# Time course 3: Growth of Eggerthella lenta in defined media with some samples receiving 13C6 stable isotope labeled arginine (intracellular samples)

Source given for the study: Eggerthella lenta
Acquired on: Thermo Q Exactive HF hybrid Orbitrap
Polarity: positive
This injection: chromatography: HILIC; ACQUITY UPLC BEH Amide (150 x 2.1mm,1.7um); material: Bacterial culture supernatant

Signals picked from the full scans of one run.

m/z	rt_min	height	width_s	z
338.3419	2.24	4.5e4	13	-
77.9988	2.25	4.5e4	18	-
214.0295	2.27	2.9e5	6	-
214.1122	2.27	2.6e5	5	-
74.1013	2.27	6.8e4	3	-
233.1218	2.27	6.6e4	6	-
214.2051	2.27	6.1e4	13	-
245.2667	2.27	5.9e4	13	-
127.9754	2.27	3.9e4	5	-
198.2368	2.27	3.4e4	8	-
214.0338	2.27	2.9e5	5	-
115.9642	2.27	1.1e5	11	-
214.0557	2.27	7.6e4	7	-
141.9998	2.27	5.7e4	24	-
214.1193	2.28	1.2e5	9	-
215.1052	2.28	1.2e5	8	-
198.1957	2.28	9.5e4	4	-
198.1744	2.28	7.6e4	6	-
197.1668	2.29	8.9e4	4	-
198.1769	2.31	3.0e5	13	-
182.9685	2.31	7.1e4	8	-
209.9459	2.31	6.7e4	53	-
140.9668	2.31	6.4e4	8	-
146.9874	2.31	5.4e4	32	-
99.0917	2.31	5.3e4	19	-
110.5219	2.31	5.0e4	21	-
121.0649	2.31	4.1e4	6	-
151.1312	2.31	4.0e4	4	-
214.3113	2.31	3.8e4	5	-
96.9610	2.32	1.4e5	22	-
214.0636	2.32	1.2e5	18	-
183.0011	2.32	6.8e4	19	-
363.7897	2.32	4.0e4	8	-
165.1138	2.32	4.0e4	8	-
144.9925	2.32	3.9e4	6	-
215.1512	2.32	3.9e4	10	-
196.1876	2.32	7.6e4	14	-
159.0267	2.32	5.2e4	15	-
151.0967	2.32	3.6e4	8	-
332.3161	2.33	2.5e5	5	1
337.1213	2.33	4.9e4	8	-
223.0543	2.34	5.5e4	12	-
228.0082	2.34	5.4e4	15	-
430.3895	2.34	5.4e4	4	-
194.1181	2.34	4.8e4	13	-
152.0475	2.34	3.7e4	4	-
139.9925	2.34	3.7e4	8	-
196.1593	2.35	2.2e5	38	-
183.9850	2.35	1.6e5	16	-
182.1905	2.35	1.3e5	29	-
99.9692	2.35	7.7e4	6	-
89.0791	2.35	7.2e4	53	-
277.8604	2.35	6.3e4	11	-
434.8218	2.35	5.5e4	19	-
154.1229	2.35	4.9e4	5	-
198.1599	2.35	4.6e4	29	-
432.8233	2.35	4.2e4	20	-
227.2196	2.35	4.1e4	5	-
438.3791	2.35	4.1e4	17	-
161.9735	2.35	3.9e4	11	-
357.8238	2.35	3.6e4	10	-
106.0500	2.35	3.6e4	17	-
302.9162	2.35	3.4e4	9	-
187.1520	2.35	3.4e4	3	-
437.1784	2.35	2.8e4	6	-
214.0672	2.36	2.1e5	13	-
184.9894	2.36	1.3e5	11	-
214.0570	2.36	6.7e4	14	-
213.9755	2.36	5.8e4	12	-
230.2475	2.36	4.7e4	12	-
309.8954	2.36	4.2e4	18	-
194.1734	2.36	4.1e4	2	-
184.5399	2.36	3.8e4	4	-
196.1613	2.37	2.2e5	12	-
219.0482	2.37	5.5e4	36	-
178.0354	2.37	3.8e4	30	-
196.1836	2.38	8.7e4	18	-
127.1230	2.38	3.0e4	5	-
165.1138	2.38	3.0e4	5	-
314.0142	2.38	3.0e4	4	-
99.9692	2.39	7.3e4	3	-
140.9667	2.39	6.4e4	11	-
248.8629	2.39	4.8e4	6	-
98.0137	2.39	3.5e4	10	-
232.1133	2.40	3.7e4	6	-
183.9622	2.41	3.4e4	8	-
380.3373	2.41	3.2e4	7	-
214.1230	2.42	5.3e4	5	-
214.1256	2.43	7.6e4	7	-
80.0496	2.43	4.3e4	13	-
119.9753	2.43	3.5e4	5	-
432.2381	2.43	2.7e4	6	-
197.1682	2.44	8.9e4	9	-
214.0602	2.44	7.1e4	6	-
90.0915	2.44	2.9e4	8	-
338.3419	2.45	5.1e4	17	-
536.1655	2.45	3.8e4	5	-
99.9692	2.46	6.0e4	9	-
228.2321	2.46	5.2e4	51	-
84.0445	2.46	4.2e4	15	-
